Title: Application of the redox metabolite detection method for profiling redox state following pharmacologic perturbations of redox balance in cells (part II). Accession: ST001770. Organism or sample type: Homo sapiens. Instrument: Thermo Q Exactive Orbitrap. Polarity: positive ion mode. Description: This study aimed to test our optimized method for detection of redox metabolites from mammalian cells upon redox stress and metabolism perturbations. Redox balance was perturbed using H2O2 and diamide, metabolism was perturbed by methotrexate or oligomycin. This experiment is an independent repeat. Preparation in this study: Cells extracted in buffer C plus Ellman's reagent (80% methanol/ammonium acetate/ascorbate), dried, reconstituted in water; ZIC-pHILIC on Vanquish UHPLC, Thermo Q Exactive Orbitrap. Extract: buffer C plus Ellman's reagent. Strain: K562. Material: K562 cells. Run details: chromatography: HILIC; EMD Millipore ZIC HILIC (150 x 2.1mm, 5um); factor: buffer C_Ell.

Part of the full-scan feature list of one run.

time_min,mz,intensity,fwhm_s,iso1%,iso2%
7.47,344.133,1.7e5,15,-,-
7.47,131.162,1.5e5,71,-,-
7.47,782.564,1.5e5,35,49,-
7.47,139.123,1.5e5,71,-,-
7.47,134.081,1.4e5,11,-,-
7.47,308.133,1.4e5,20,-,-
7.47,448.362,1.4e5,22,-,-
7.47,431.384,1.3e5,67,-,-
7.47,151.096,1.3e5,65,-,-
7.47,445.164,1.2e5,26,-,-
7.47,191.164,1.2e5,65,-,-
7.47,127.076,1.2e5,13,-,-
7.47,436.341,1.0e5,15,-,-
7.47,160.043,1.0e5,39,-,-
7.47,610.182,1.0e5,61,-,-
7.47,174.019,9.8e4,13,-,-
7.47,244.165,9.7e4,11,-,-
7.47,222.097,9.3e4,11,-,-
7.47,147.162,8.5e4,17,-,-
7.47,132.065,8.4e4,11,-,-
7.47,375.042,8.4e4,9,-,-
7.47,157.133,7.3e4,13,-,-
7.47,84.044,6.1e4,11,-,-
7.51,175.057,4.3e5,15,-,-
7.51,182.091,3.3e5,13,-,-
7.51,228.232,2.0e5,216,-,-
7.51,182.092,1.9e5,7,-,-
7.51,429.100,1.7e5,13,-,-
7.51,340.267,1.7e5,26,-,-
7.51,252.048,1.4e5,28,-,-
7.51,496.145,1.2e5,22,-,-
7.51,260.196,1.0e5,28,-,-
7.51,244.129,1.0e5,13,-,-
7.51,214.099,9.4e4,17,-,-
7.51,226.025,9.3e4,15,-,-
7.51,620.435,7.9e4,15,-,-
7.51,150.112,7.6e4,13,-,-
7.51,358.233,7.5e4,17,-,-
7.51,438.378,7.4e4,17,-,-
7.51,220.118,7.1e4,11,-,-
7.51,400.243,6.9e4,13,-,-
7.51,399.249,6.5e4,11,-,-
7.54,448.990,1.4e5,26,-,-
7.54,184.181,1.3e5,65,-,-
7.54,428.275,1.2e5,54,-,-
7.54,248.026,6.6e4,15,-,-
7.58,339.263,7.8e5,69,-,-
7.58,189.087,2.8e5,13,-,-
7.58,161.092,1.5e5,15,-,-
7.58,235.128,1.1e5,15,-,-
7.58,177.113,9.3e4,39,-,-
7.58,133.061,9.1e4,11,-,-
7.58,150.998,8.7e4,11,-,-
7.58,195.101,8.7e4,61,-,-
7.58,163.075,8.2e4,9,-,-
7.58,146.045,7.1e4,13,-,-
7.58,251.185,6.6e4,13,-,-
7.58,131.118,5.4e4,9,-,-
7.62,234.185,1.1e5,65,-,-
7.62,285.091,9.5e4,11,-,-
7.62,224.058,8.5e4,15,-,-
7.62,664.459,7.0e4,15,-,-
7.62,121.040,6.1e4,13,-,-
7.62,143.081,5.8e4,11,-,-
7.65,128.070,9.9e4,13,-,-
7.65,168.077,8.5e4,9,-,-
7.65,98.984,7.6e4,20,-,-
7.65,156.029,7.3e4,9,-,-
7.65,188.176,7.0e4,11,-,-
7.65,155.107,6.0e4,9,-,-
7.69,163.109,5.6e5,15,-,-
7.69,276.144,4.2e5,11,-,-
7.69,417.209,1.9e5,13,-,-
7.69,307.064,1.8e5,20,-,-
7.69,128.953,1.6e5,15,-,-
7.69,102.091,1.5e5,22,-,-
7.69,97.991,1.5e5,63,-,-
7.69,285.081,1.3e5,17,-,-
7.69,210.196,1.1e5,35,-,-
7.69,153.041,1.0e5,20,-,-
7.69,203.183,1.0e5,61,-,-
7.69,300.201,9.2e4,20,-,-
7.69,359.203,8.6e4,11,-,-
7.72,233.063,6.2e5,15,-,-
7.72,162.057,3.7e5,15,-,-
7.72,146.123,1.4e5,9,-,-
7.72,123.055,1.3e5,71,-,-
7.72,162.395,1.1e5,7,-,-
7.72,260.074,1.1e5,17,-,-
7.72,488.357,1.1e5,13,-,-
7.72,290.123,9.6e4,9,-,-
7.72,161.832,9.3e4,9,-,-
7.72,123.092,9.0e4,33,-,-
7.72,163.042,8.2e4,9,-,-
7.72,222.043,8.2e4,17,-,-
7.72,172.169,7.1e4,9,-,-
7.76,236.014,2.7e5,30,-,-
7.76,162.124,1.7e5,15,-,-
7.76,195.074,1.0e5,22,-,-
7.76,173.055,9.8e4,15,-,-
7.76,353.120,5.9e4,17,-,-
7.80,279.101,3.3e5,24,-,-
7.80,251.075,1.7e5,15,-,-
7.80,812.133,1.6e5,13,-,-
7.80,371.112,1.5e5,13,-,-
7.80,488.176,1.4e5,11,-,-
7.80,134.081,1.3e5,13,-,-
7.80,532.084,1.3e5,11,-,-
7.80,252.095,1.0e5,28,-,-
7.80,283.000,9.8e4,11,-,-
7.80,236.998,8.7e4,20,-,-
7.80,257.150,6.7e4,9,-,-
7.80,168.067,6.5e4,9,-,-
7.80,408.177,6.4e4,9,-,-
7.83,230.186,5.4e5,19,-,-
7.83,213.063,4.9e5,15,-,-
7.83,225.098,1.5e5,13,-,-
7.83,233.046,1.3e5,24,-,-
7.83,421.334,1.3e5,69,-,-
7.83,854.092,1.3e5,9,-,-
7.83,407.110,1.2e5,9,-,-
7.83,230.113,1.2e5,26,-,-
7.83,229.093,1.0e5,13,-,-
7.83,192.978,9.5e4,15,-,-
7.83,624.170,9.0e4,17,-,-
7.83,163.075,8.1e4,28,-,-
7.83,308.068,5.8e4,11,-,-
7.83,318.079,5.7e4,9,-,-
7.87,392.192,3.0e5,13,-,-
7.87,832.113,2.2e5,15,41,-
7.87,129.066,1.7e5,13,-,-
7.87,399.080,1.3e5,13,-,-
7.87,212.084,1.0e5,11,-,-
7.87,414.176,9.6e4,13,-,-
7.87,591.108,9.5e4,9,-,-
7.87,576.409,8.0e4,28,-,-
7.87,160.097,7.1e4,20,-,-
7.87,309.049,7.1e4,11,-,-
7.87,251.185,7.1e4,24,-,-
7.87,84.044,6.8e4,13,-,-
7.87,157.097,6.1e4,22,-,-
7.87,220.117,5.7e4,17,-,-
7.90,156.102,9.1e5,15,12,11
7.90,391.101,6.8e5,13,18,-
7.90,147.022,6.1e5,30,-,-
7.90,203.043,3.0e5,13,-,-
7.90,220.070,2.8e5,11,-,-
7.90,203.045,2.7e5,11,-,-
7.90,414.140,2.6e5,15,-,-
7.90,413.083,2.4e5,15,-,-
7.90,274.187,2.0e5,15,-,-
7.90,163.060,1.8e5,15,-,-
7.90,386.146,1.8e5,15,-,-
7.90,112.076,1.7e5,17,-,-
7.90,390.105,1.7e5,13,-,-
7.90,316.187,1.7e5,20,-,-
7.90,89.034,1.2e5,20,-,-
7.90,222.097,9.6e4,13,-,-
7.90,307.026,8.4e4,13,-,-
7.90,293.063,8.0e4,9,-,-
7.90,589.091,7.6e4,11,-,-
7.90,383.103,7.0e4,11,-,-
7.90,159.149,6.8e4,15,-,-
7.94,145.049,9.6e5,15,-,-
7.94,198.097,8.8e5,15,-,-
7.94,219.026,8.7e5,15,-,-
7.94,376.026,8.5e5,39,-,-
7.94,241.129,7.2e5,13,-,-
7.94,85.028,5.4e5,17,-,-
7.94,127.039,5.2e5,17,-,-
7.94,261.120,4.4e5,20,-,-
7.94,193.094,4.3e5,54,-,-
7.94,249.108,2.5e5,11,-,-
7.94,406.131,2.4e5,30,-,-
7.94,143.081,1.7e5,15,-,-
7.94,281.029,1.3e5,15,-,-
7.94,245.132,1.3e5,15,-,-
7.94,407.075,1.2e5,11,-,-
7.94,226.025,1.2e5,20,-,-
7.94,256.081,1.1e5,15,-,-
7.94,230.006,1.1e5,39,-,-
7.94,147.162,1.0e5,24,-,-
7.94,246.108,9.3e4,17,-,-
7.94,451.302,8.7e4,20,-,-
7.94,389.214,8.6e4,13,-,-
7.94,224.064,8.4e4,9,-,-
7.94,328.106,8.3e4,11,-,-
7.94,186.076,8.2e4,13,-,-
7.94,130.142,8.0e4,20,-,-
7.94,186.160,7.8e4,17,-,-
7.94,172.169,7.5e4,22,-,-
7.94,304.248,7.1e4,22,-,-
7.94,488.357,7.0e4,15,-,-
7.94,90.091,6.6e4,9,-,-
7.94,169.133,6.2e4,17,-,-
7.94,110.071,6.0e4,9,-,-
7.94,684.200,5.5e4,15,-,-
7.94,358.233,5.1e4,9,-,-
7.98,130.086,2.2e5,15,-,-
7.98,400.081,8.2e4,13,-,-
